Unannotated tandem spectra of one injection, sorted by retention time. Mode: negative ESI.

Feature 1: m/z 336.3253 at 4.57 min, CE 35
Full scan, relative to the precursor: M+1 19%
{"mz": [58.0282,69.0870,128.0342,135.9431,303.3406,336.3258], "RelativeIntensity": [57,51,93,105,50,999]}

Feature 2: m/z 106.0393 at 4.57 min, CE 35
{"mz": [64.0176,65.0129,65.1940,66.5501,82.1480,83.4838,106.0394], "RelativeIntensity": [71,91,32,30,31,36,999]}

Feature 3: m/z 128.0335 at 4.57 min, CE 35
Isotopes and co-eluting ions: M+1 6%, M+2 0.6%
{"mz": [82.0281,84.0434,128.0336], "RelativeIntensity": [29,5,999]}

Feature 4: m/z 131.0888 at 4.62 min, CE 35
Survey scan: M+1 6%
{"mz": [87.0432,131.0891], "RelativeIntensity": [7,999]}

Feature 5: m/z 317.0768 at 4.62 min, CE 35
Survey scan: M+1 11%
{"mz": [63.8869,79.9558,116.9273,128.0336,150.0153,166.0526,237.7611], "RelativeIntensity": [13,47,18,316,44,999,18]}

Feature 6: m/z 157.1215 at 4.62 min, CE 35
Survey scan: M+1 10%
{"mz": [77.0048,80.9635,90.9694,113.0593,124.9702,157.1216], "RelativeIntensity": [31,87,35,184,30,999]}

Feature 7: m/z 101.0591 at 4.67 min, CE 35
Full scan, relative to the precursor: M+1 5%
{"mz": [51.6658,53.1323,53.6016,54.3375,56.9941,71.1866,91.1687,95.6606,101.0591], "RelativeIntensity": [11,10,10,10,21,10,15,11,999]}

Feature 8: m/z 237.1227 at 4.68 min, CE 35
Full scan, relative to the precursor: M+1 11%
{"mz": [72.9958,79.9557,105.9951,193.1328,237.1232], "RelativeIntensity": [15,49,18,168,999]}

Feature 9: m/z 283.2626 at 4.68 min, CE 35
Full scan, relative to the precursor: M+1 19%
{"mz": [51.4033,54.3677,58.1934,82.6009,84.6153,130.0858,171.3535,283.2628], "RelativeIntensity": [11,10,11,11,13,72,12,999]}

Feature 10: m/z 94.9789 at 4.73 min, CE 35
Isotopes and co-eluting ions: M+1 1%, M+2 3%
{"mz": [76.9684,79.9558,94.9790], "RelativeIntensity": [999,56,596]}

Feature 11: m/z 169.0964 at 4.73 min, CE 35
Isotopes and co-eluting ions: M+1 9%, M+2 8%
{"mz": [81.9515,118.0861,125.0952,169.0967], "RelativeIntensity": [54,33,42,999]}

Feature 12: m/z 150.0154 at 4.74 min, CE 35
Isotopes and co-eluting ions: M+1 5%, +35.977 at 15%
{"mz": [58.9021,94.9079,136.0145], "RelativeIntensity": [636,779,999]}

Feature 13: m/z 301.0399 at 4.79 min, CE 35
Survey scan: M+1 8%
{"mz": [63.9222,128.0336,150.0155,168.0263,212.0169,273.0323], "RelativeIntensity": [22,710,999,65,25,46]}

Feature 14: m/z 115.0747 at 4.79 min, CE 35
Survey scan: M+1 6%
{"mz": [51.0401,71.0121,71.0485,74.8987,103.1299,115.0747], "RelativeIntensity": [25,38,101,33,35,999]}

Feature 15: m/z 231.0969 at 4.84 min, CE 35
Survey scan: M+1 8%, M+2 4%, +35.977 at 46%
{"mz": [123.0547,166.0522,231.0967], "RelativeIntensity": [999,10,14]}

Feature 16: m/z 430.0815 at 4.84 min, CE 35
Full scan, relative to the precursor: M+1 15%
{"mz": [110.9735,128.0336,157.0753,279.0601], "RelativeIntensity": [15,999,28,77]}

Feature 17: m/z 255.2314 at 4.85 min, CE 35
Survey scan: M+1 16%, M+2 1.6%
{"mz": [60.9496,68.0684,255.2316], "RelativeIntensity": [7,9,999]}

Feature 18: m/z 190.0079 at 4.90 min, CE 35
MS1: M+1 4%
{"mz": [71.0121,73.0418,85.0273,87.0071,94.8814,111.0073,112.9862,151.0187], "RelativeIntensity": [508,224,344,355,230,651,987,999]}

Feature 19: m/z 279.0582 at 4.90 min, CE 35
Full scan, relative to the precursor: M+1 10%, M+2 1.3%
{"mz": [128.0336], "RelativeIntensity": [999]}

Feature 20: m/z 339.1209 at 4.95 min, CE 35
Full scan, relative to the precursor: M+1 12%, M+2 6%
{"mz": [128.0336,150.0159,166.0528,279.0443], "RelativeIntensity": [999,34,64,15]}

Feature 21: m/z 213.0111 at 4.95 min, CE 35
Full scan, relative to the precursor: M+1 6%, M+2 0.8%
{"mz": [61.9868,128.0336], "RelativeIntensity": [999,614]}

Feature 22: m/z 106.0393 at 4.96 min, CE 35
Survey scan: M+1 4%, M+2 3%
{"mz": [64.0178,65.0130,98.0853,106.0394], "RelativeIntensity": [120,149,20,999]}

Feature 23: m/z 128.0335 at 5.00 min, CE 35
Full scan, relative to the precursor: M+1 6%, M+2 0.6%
{"mz": [82.0282,84.0436,128.0336], "RelativeIntensity": [17,7,999]}

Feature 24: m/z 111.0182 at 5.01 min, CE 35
{"mz": [50.5380,67.4472,68.9942,85.2751,86.3728,91.1679,104.4406,107.4053], "RelativeIntensity": [126,137,999,133,129,160,161,160]}

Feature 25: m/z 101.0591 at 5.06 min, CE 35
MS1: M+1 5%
{"mz": [56.9942,101.0591], "RelativeIntensity": [12,999]}

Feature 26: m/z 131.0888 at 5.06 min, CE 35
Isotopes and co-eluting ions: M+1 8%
{"mz": [85.0641,87.0432,131.0892], "RelativeIntensity": [42,47,999]}

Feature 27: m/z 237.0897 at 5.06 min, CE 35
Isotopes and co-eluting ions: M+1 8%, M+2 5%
{"mz": [79.9557,80.9633,106.9789,152.0002,193.0635,193.1329,207.0791,235.0745,237.0901], "RelativeIntensity": [115,7,17,16,8,15,11,5,999]}

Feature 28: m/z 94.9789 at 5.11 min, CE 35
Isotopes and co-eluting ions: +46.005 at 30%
{"mz": [76.9684,79.9557,94.9791], "RelativeIntensity": [999,190,855]}

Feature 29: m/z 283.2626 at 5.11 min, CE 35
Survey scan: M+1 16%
{"mz": [50.9555,82.0281,101.0979,128.0334,204.0486,283.2626], "RelativeIntensity": [11,17,15,55,16,999]}

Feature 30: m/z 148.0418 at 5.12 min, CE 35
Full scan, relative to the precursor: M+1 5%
{"mz": [68.4011,70.9241,75.0071,106.0399,135.4568], "RelativeIntensity": [468,386,999,458,475]}

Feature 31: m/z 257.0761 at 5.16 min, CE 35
{"mz": [127.0494,128.0338,195.0947,199.2067,239.0844,246.7586], "RelativeIntensity": [755,559,999,273,497,264]}

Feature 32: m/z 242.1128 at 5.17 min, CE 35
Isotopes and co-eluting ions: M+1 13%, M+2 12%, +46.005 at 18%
{"mz": [67.0543,109.0390,113.0705,180.1132,181.1575,198.1238,225.1481], "RelativeIntensity": [345,940,403,641,447,913,999]}

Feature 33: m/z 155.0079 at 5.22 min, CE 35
{"mz": [70.0284,72.9916,109.0391,111.0178], "RelativeIntensity": [676,363,660,999]}

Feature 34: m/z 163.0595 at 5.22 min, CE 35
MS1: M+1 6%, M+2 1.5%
{"mz": [56.9942,57.0329,59.0122,71.0122,73.0278,83.0121,85.0278,89.0227,96.9645,97.0276,99.0069,101.0228,113.0227,122.9659,131.0328,140.9758,163.0597], "RelativeIntensity": [55,28,57,261,52,117,191,89,106,33,46,999,317,118,81,35,568]}

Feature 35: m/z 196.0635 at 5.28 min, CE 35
{"mz": [79.9557,160.8411,177.8935,196.0631], "RelativeIntensity": [182,97,246,999]}

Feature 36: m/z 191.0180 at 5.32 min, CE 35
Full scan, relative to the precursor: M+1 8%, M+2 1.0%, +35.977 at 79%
{"mz": [50.9584,57.0329,60.8891,67.0174,71.0121,72.9913,85.0278,87.0070,99.0063,111.0070,112.9863,129.0178], "RelativeIntensity": [131,248,152,186,731,216,507,718,197,634,999,773]}

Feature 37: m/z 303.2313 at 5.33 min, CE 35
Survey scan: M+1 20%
{"mz": [54.1089,68.9951,80.6341,96.3229,303.2299], "RelativeIntensity": [583,688,646,709,999]}

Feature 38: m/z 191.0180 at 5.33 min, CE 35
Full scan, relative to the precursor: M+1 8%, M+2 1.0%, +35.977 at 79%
{"mz": [75.0071,92.1244,109.8719,118.9409,174.9011,183.1534], "RelativeIntensity": [819,597,552,999,811,483]}

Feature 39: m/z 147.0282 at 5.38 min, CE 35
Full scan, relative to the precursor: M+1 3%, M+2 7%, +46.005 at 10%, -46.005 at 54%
{"mz": [61.9868,85.0278,87.0071,129.0175,147.0277], "RelativeIntensity": [999,662,474,283,662]}

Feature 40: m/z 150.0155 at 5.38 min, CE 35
{"mz": [61.9256,66.9101,70.9814,108.0187,126.0292,136.0150], "RelativeIntensity": [26,21,26,999,53,37]}

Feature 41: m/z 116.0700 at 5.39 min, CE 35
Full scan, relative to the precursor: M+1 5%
{"mz": [115.9189,116.0700], "RelativeIntensity": [7,999]}

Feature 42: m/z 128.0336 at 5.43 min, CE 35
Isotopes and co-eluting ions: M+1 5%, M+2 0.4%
{"mz": [82.0284,84.0439,128.0336], "RelativeIntensity": [29,6,999]}

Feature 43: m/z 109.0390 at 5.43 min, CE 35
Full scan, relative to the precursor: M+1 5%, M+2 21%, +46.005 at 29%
{"mz": [63.2207,83.0122], "RelativeIntensity": [273,999]}

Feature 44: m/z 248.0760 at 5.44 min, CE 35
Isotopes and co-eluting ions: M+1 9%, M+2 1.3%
{"mz": [58.0283,59.0123,71.0123,73.0278,84.0438,85.0282,86.0231,89.0227,96.0440,98.0231,98.0596,100.0388,108.0438,113.0229,114.0544,126.0544,128.0337,248.0766], "RelativeIntensity": [400,174,537,120,314,183,999,339,222,567,411,582,165,263,208,667,274,164]}

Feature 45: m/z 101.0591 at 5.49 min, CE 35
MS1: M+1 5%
{"mz": [56.9941,60.9915,74.9922,101.0591], "RelativeIntensity": [33,19,27,999]}

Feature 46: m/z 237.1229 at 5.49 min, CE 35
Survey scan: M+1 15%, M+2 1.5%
{"mz": [191.1164,193.1329,220.0040,237.1232], "RelativeIntensity": [20,170,18,999]}

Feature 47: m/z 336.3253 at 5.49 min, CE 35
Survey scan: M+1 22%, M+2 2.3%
{"mz": [58.0282,186.2138,279.0690,336.3255], "RelativeIntensity": [83,55,50,999]}

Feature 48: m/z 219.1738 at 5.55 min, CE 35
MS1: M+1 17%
{"mz": [157.0757,179.0417,219.1740], "RelativeIntensity": [13,29,999]}

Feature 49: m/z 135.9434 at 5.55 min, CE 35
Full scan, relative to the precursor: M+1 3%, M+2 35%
{"mz": [70.8979,73.9274,109.9403,135.9433], "RelativeIntensity": [18,18,999,663]}

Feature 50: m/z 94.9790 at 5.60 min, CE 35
{"mz": [76.9685,94.9790], "RelativeIntensity": [999,486]}

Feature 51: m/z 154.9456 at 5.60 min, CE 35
{"mz": [56.0402,76.9688,127.0494,147.0626,154.9457], "RelativeIntensity": [13,13,36,15,999]}

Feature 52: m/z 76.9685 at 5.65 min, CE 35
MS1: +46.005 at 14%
{"mz": [59.9658,76.9684], "RelativeIntensity": [5,999]}

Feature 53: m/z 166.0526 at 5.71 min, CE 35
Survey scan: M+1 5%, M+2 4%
{"mz": [79.9557,80.9636,166.0527], "RelativeIntensity": [351,29,999]}

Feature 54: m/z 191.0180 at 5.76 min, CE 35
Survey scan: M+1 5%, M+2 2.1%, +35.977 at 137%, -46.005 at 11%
{"mz": [71.0120,72.9913,83.0123,85.0277,87.0068,111.0071,112.9863,129.0176,170.8817], "RelativeIntensity": [433,157,250,333,999,850,972,330,148]}

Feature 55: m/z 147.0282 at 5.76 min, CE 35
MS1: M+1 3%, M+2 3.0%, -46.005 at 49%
{"mz": [51.9018,59.0124,61.9868,73.0396,75.0071,85.0278,87.0070,147.0280], "RelativeIntensity": [168,275,968,188,403,474,936,999]}

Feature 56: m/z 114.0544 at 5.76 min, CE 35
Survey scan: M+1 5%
{"mz": [66.0332,86.0231,112.0388,114.0543], "RelativeIntensity": [12,7,5,999]}

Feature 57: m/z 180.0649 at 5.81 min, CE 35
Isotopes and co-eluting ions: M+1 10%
{"mz": [72.0075,74.0232,93.0330,106.0406,107.0485,108.0201,119.0486,134.0600,135.0434,136.0750,138.0310,162.0548,163.0384,180.0649], "RelativeIntensity": [323,28,248,26,27,17,598,23,18,12,11,25,999,964]}

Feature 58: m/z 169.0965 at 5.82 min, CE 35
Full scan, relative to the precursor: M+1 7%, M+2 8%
{"mz": [71.0118,92.9132,125.0951,140.0677,169.0967], "RelativeIntensity": [37,32,51,28,999]}

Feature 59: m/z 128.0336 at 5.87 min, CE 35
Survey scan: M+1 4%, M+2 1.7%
{"mz": [51.0657,79.9557,82.0280,88.8965,128.0336], "RelativeIntensity": [6,13,28,6,999]}

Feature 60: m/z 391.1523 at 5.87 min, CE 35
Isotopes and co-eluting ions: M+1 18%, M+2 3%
{"mz": [72.0076,79.9557,93.0330,107.0484,119.0485,163.0385,166.0528,180.0649,196.0632,202.0470], "RelativeIntensity": [25,10,29,13,25,94,234,999,57,51]}

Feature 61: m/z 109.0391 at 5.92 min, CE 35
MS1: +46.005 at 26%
{"mz": [62.2520,62.7886,71.0122,83.0032,83.0122], "RelativeIntensity": [163,144,245,168,999]}

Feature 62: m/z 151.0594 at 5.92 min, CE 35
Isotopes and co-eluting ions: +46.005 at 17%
{"mz": [73.9676,80.9636,108.0437,122.0357,133.1058], "RelativeIntensity": [281,999,658,969,353]}

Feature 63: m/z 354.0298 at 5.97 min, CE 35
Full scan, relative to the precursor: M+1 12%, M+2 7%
{"mz": [72.0073,86.0843,93.0328,119.0485,154.9457,163.0385,172.9559,180.0649], "RelativeIntensity": [31,10,35,35,132,167,87,999]}

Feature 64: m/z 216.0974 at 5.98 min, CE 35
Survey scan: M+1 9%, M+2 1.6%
{"mz": [57.0346,64.9758,74.0232,82.9979,87.0069,87.0548,88.0387,108.0590,113.0705,127.0499,128.0340,145.0600,154.0969,172.1073,180.0765,198.0869,216.0977], "RelativeIntensity": [26,28,79,26,70,552,118,31,43,330,33,124,999,130,119,534,313]}

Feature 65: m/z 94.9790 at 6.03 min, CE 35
{"mz": [76.9684,94.9790], "RelativeIntensity": [999,465]}

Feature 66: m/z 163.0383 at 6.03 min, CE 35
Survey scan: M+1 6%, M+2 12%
{"mz": [50.0554,96.9646,119.0486,135.0433,148.8540,163.0384], "RelativeIntensity": [16,97,999,40,20,111]}

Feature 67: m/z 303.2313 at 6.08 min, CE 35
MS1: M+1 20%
{"mz": [92.8713,172.8771,197.2083,295.3513,303.2296], "RelativeIntensity": [490,588,627,691,999]}

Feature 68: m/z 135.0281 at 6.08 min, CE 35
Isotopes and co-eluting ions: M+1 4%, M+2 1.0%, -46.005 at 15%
{"mz": [59.0123,71.0122,72.9915,75.0072,87.0071,89.0228,90.9219,107.0486,117.0177,135.0282], "RelativeIntensity": [26,28,163,999,11,42,13,33,92,746]}

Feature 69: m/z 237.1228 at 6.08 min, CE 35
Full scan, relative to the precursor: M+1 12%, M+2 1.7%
{"mz": [52.0499,65.0859,105.0573,113.0715,153.0393,191.1186,193.1327,237.1232], "RelativeIntensity": [17,19,18,19,20,23,155,999]}

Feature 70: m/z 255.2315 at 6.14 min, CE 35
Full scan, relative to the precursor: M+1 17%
{"mz": [192.8702,255.2317], "RelativeIntensity": [11,999]}

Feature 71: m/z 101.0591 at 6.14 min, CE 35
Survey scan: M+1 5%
{"mz": [56.9942,60.9914,67.0101,71.0120,73.8994,74.9922,101.0591], "RelativeIntensity": [23,21,16,21,16,51,999]}

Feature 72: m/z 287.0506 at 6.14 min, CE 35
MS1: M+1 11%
{"mz": [52.0619,59.8309,63.1386,111.0184,117.5410,232.9249], "RelativeIntensity": [25,28,30,999,34,44]}

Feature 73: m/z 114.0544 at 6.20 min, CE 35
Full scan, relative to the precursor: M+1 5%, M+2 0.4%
{"mz": [76.6245,86.0230,93.5297,114.0543], "RelativeIntensity": [11,14,11,999]}

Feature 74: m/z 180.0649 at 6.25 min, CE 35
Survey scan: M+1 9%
{"mz": [56.0574,71.0121,72.0075,74.0228,79.9556,80.9636,93.0329,119.0487,163.0384,180.0649], "RelativeIntensity": [40,56,347,48,206,94,220,553,872,999]}

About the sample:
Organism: Homo sapiens
MS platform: Thermo Q Exactive Orbitrap
Material: primary NK cells from blood
Treatment: IL-2 and IL-15 stimulation
Time: day 3
Project: Primary human and mouse NK cell metabolomics
